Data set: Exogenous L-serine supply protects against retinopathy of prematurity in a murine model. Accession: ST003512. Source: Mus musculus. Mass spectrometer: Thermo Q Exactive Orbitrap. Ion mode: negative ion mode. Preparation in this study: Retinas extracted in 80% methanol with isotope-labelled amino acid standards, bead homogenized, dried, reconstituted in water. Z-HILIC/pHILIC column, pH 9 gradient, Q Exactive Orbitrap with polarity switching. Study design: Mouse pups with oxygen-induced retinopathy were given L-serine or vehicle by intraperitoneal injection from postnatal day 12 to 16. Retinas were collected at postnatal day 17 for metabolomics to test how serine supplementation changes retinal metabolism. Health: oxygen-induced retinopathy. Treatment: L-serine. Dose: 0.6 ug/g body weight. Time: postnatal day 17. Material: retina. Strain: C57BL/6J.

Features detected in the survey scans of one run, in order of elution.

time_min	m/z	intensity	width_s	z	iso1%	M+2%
16.34	178.9823	2.1e4	48	-	-	-
16.34	210.9125	1.6e4	48	-	-	-
16.34	118.0495	1.5e4	51	-	-	-
16.34	293.8899	1.5e4	35	-	-	-
16.37	174.9533	1.0e5	46	-	-	-
16.37	256.9599	2.5e4	39	-	-	-
16.37	167.9819	1.9e4	52	-	-	-
16.37	256.8944	1.3e4	50	-	-	-
16.39	194.9384	6.7e4	21	-	-	-
16.39	204.9119	1.8e4	50	-	-	-
16.41	155.9455	7.5e4	47	-	-	-
16.41	234.9201	2.4e4	37	-	-	-
16.41	198.9897	1.2e4	32	-	-	-
16.44	156.9428	4.7e4	26	-	-	-
16.44	310.9009	4.5e4	46	-	-	-
16.44	134.9717	3.1e4	50	-	-	-
16.44	188.9379	1.4e4	46	-	-	-
16.44	370.8675	1.3e4	29	-	-	-
16.46	292.8903	7.2e4	39	-	-	-
16.46	195.0496	5.5e4	51	-	-	-
16.46	233.9230	3.5e4	41	-	-	-
16.46	166.0529	3.1e4	55	-	-	-
16.46	162.9586	2.0e4	50	-	-	-
16.48	94.9623	2.7e4	22	-	-	-
16.48	196.9275	1.7e4	54	-	-	-
16.48	234.9311	1.6e4	50	-	-	-
16.48	188.9643	1.6e4	50	-	-	-
16.48	172.9149	1.5e4	12	-	-	-
16.48	158.9236	1.3e4	4	-	-	-
16.53	222.9136	1.3e4	48	-	-	-
16.55	302.0505	6.5e4	7	-	-	-
16.55	312.8899	5.7e4	7	-	-	-
16.55	330.9003	3.1e4	7	-	-	-
16.55	485.1327	2.8e4	65	-	-	-
16.55	240.0500	1.6e4	11	-	-	-
16.57	177.9016	2.0e4	36	-	-	-
16.57	294.8793	1.3e4	6	-	-	-
16.57	110.0234	1.2e4	14	-	-	-
16.57	207.0108	1.2e4	31	-	-	-
16.60	268.8550	3.6e4	16	-	-	-
16.60	193.0225	2.6e4	37	-	-	-
16.60	313.1632	2.2e4	40	-	-	-
16.60	544.7352	1.6e4	18	-	-	-
16.60	190.9700	1.5e4	33	-	-	-
16.62	294.9921	4.3e4	19	-	-	-
16.62	274.8711	3.8e4	16	-	-	-
16.62	130.0396	2.5e4	8	-	-	-
16.64	131.0349	4.4e4	28	-	-	-
16.64	196.8934	4.1e4	20	-	-	-
16.64	358.8495	3.6e4	18	-	-	-
16.64	522.7533	3.3e4	14	-	-	-
16.64	338.8156	3.1e4	7	-	-	-
16.64	257.8638	3.1e4	12	-	-	-
16.64	420.8415	2.9e4	12	-	-	-
16.64	90.0085	2.9e4	8	-	-	-
16.64	327.1788	2.6e4	26	-	-	-
16.64	318.8719	2.0e4	10	-	-	-
16.64	175.0612	1.5e4	26	-	-	-
16.64	372.9695	1.4e4	25	-	-	-
16.64	225.9983	1.3e4	7	-	-	-
16.64	146.9195	1.3e4	16	-	-	-
16.64	342.8642	1.2e4	8	-	-	-
16.64	158.0457	1.2e4	9	-	-	-
16.64	189.0769	1.2e4	8	-	-	-
16.66	174.9360	8.2e4	16	-	-	-
16.66	500.7714	7.3e4	12	-	-	-
16.66	340.2020	6.7e4	29	-	-	-
16.66	165.0390	5.4e4	26	-	-	-
16.66	317.8672	4.2e4	11	-	-	-
16.66	209.0289	3.0e4	26	-	-	-
16.66	318.8647	2.9e4	9	-	-	-
16.66	120.0189	2.8e4	83	-	-	-
16.66	472.8222	2.7e4	14	-	-	-
16.66	139.0056	2.6e4	34	-	-	-
16.66	279.8459	2.5e4	20	-	-	-
16.66	133.9903	2.3e4	296	-	-	-
16.66	276.8377	2.2e4	23	-	-	-
16.66	396.8338	2.1e4	8	-	-	-
16.66	380.8313	2.0e4	25	-	-	-
16.66	426.9409	1.8e4	8	-	-	-
16.66	538.7274	1.8e4	7	-	-	-
16.66	299.8568	1.8e4	7	-	-	-
16.66	265.1466	1.8e4	29	-	-	-
16.66	313.0028	1.6e4	20	-	-	-
16.66	516.7453	1.5e4	12	-	-	-
16.66	357.0241	1.4e4	7	-	-	-
16.66	341.1945	1.4e4	38	-	-	-
16.66	279.8504	1.3e4	16	-	-	-
16.66	560.7094	1.2e4	12	-	-	-
16.66	73.0282	1.2e4	18	-	-	-
16.69	238.8225	9.0e4	11	-	-	-
16.69	135.9437	5.0e4	22	-	-	-
16.73	298.8282	5.3e4	25	-	-	-
16.73	191.0658	1.5e4	26	-	-	-
16.76	282.8544	9.3e4	25	-	-	-
16.76	326.1864	9.0e4	41	1	9	5
16.76	312.1708	8.7e4	48	1	9	-
16.76	271.8635	3.0e4	23	-	-	-
16.76	252.9134	2.6e4	20	-	-	-
16.76	175.9450	1.8e4	25	-	-	-
16.76	290.8413	1.5e4	23	-	-	-
16.76	402.8130	1.2e4	36	-	-	-
16.78	238.8248	5.2e4	8	-	-	-
16.78	254.9121	2.9e4	25	-	-	-
16.78	94.9628	2.1e4	9	-	-	-
16.78	137.9391	2.0e4	22	-	-	-
16.78	98.9546	1.7e4	19	-	-	-
16.78	456.8195	1.6e4	34	-	-	-
16.78	314.8789	1.5e4	23	-	-	-
16.78	190.9713	1.4e4	8	-	-	-
16.78	236.9868	1.4e4	23	-	-	-
16.80	195.9044	6.1e4	34	-	-	-
16.80	236.9014	2.0e4	23	-	-	-
16.80	88.9868	1.7e4	36	-	-	-
16.82	179.0183	2.2e4	8	-	-	-
16.82	176.9345	1.6e4	18	-	-	-
16.82	348.9109	1.2e4	22	-	-	-
16.85	312.8898	5.9e4	23	-	-	-
16.85	273.8899	3.5e4	47	-	-	-
16.85	131.0349	3.4e4	27	-	-	-
16.85	94.9962	2.3e4	7	-	-	-
16.85	108.0189	1.4e4	27	-	-	-
16.85	176.9423	1.2e4	30	-	-	-
16.87	330.9003	3.4e4	20	1	23	14
16.87	235.9121	2.4e4	20	-	-	-
16.87	513.1638	2.2e4	56	-	-	-
16.87	253.9225	2.0e4	18	-	-	-
16.87	258.9489	1.4e4	16	-	-	-
16.89	499.1483	3.0e4	34	1	27	-
16.89	236.9092	1.3e4	20	-	-	-
16.91	471.1168	1.3e4	47	-	-	-
16.94	336.8971	2.5e4	43	-	-	-
16.94	294.8791	1.4e4	22	-	-	-
17.03	156.9424	2.6e4	4	-	-	-
17.03	146.0444	1.6e4	48	-	-	-
17.07	172.9152	1.4e4	17	-	-	-
17.10	317.8727	2.9e4	14	-	-	-
17.15	208.9332	1.8e4	71	-	-	-
17.19	94.9961	2.7e4	17	-	-	-
17.26	94.9627	2.9e4	11	-	-	-
17.33	158.9238	3.8e4	31	-	-	-
17.40	172.9971	1.4e4	12	-	-	-
17.40	136.9351	1.2e4	24	-	-	-
17.49	94.9622	3.0e4	20	-	-	-
17.49	172.9152	1.8e4	15	-	-	-
17.54	94.9963	2.8e4	11	-	-	-
17.54	313.9298	1.5e4	58	-	-	-
17.54	172.9985	1.4e4	11	-	-	-
17.56	194.8672	1.1e5	195	-	-	-
17.56	183.9985	1.4e4	80	-	-	-
17.63	370.8674	1.5e4	73	1	35	-
17.72	94.9958	3.0e4	11	-	-	-
17.75	293.8899	1.8e4	63	-	-	-
17.77	292.8903	9.6e4	65	-	-	-
17.77	147.0284	3.0e4	40	-	-	-
17.77	311.9004	1.3e4	64	-	-	-
17.77	294.8869	1.3e4	63	-	-	-
17.81	134.9717	3.4e4	116	-	-	-
17.86	196.9274	1.3e4	102	-	-	-
17.91	94.9957	2.9e4	7	-	-	-
17.93	310.9008	5.8e4	69	-	-	-
17.95	172.9973	1.6e4	8	-	-	-
18.05	94.9959	3.4e4	18	-	-	-
18.05	172.9976	1.8e4	9	-	-	-
18.07	244.9598	2.3e4	238	-	-	-
18.07	164.0101	1.4e4	9	-	-	-
18.09	329.0291	4.8e4	8	1	13	-
18.09	96.9835	2.3e4	292	-	-	-
18.09	196.0515	1.2e4	8	-	-	-
18.11	156.9501	1.5e4	127	-	-	-
18.13	203.8330	2.4e4	95	-	-	-
18.18	145.0505	3.8e4	21	-	-	-
18.18	197.9924	3.2e4	104	-	-	-
18.18	94.9628	3.0e4	10	-	-	-
18.18	172.9161	1.8e4	9	-	-	-
18.18	185.8668	1.2e4	91	-	-	-
18.18	175.0611	1.2e4	15	-	-	-
18.20	196.8654	9.1e4	227	-	-	-
18.22	123.9006	8.1e4	56	-	-	-
18.22	125.8989	3.0e4	156	-	-	-
18.24	187.1073	2.7e4	37	-	-	-
18.24	205.8312	2.4e4	79	-	-	-
18.24	198.8636	2.1e4	192	-	-	-
18.26	214.8316	1.9e4	148	-	-	-
18.28	212.8334	1.9e4	187	-	-	-
18.28	224.0474	1.3e4	9	-	-	-
18.31	195.0496	7.8e4	139	-	-	-
18.31	449.1036	5.6e4	9	1	22	-
18.31	154.0607	2.9e4	35	-	-	-
18.31	148.9717	1.8e4	193	-	-	-
18.33	94.9623	3.7e4	44	-	-	-
18.33	167.9818	3.0e4	225	-	-	-
18.33	118.0495	2.2e4	32	-	-	-
18.33	184.9929	1.9e4	241	-	-	-
18.33	137.0261	1.9e4	137	-	-	-
18.35	127.8958	1.4e4	192	-	-	-
18.37	263.0960	1.4e4	24	-	-	-
18.39	94.9964	3.1e4	9	-	-	-
18.39	281.1066	1.2e4	28	-	-	-
18.41	135.0284	2.9e4	149	-	-	-
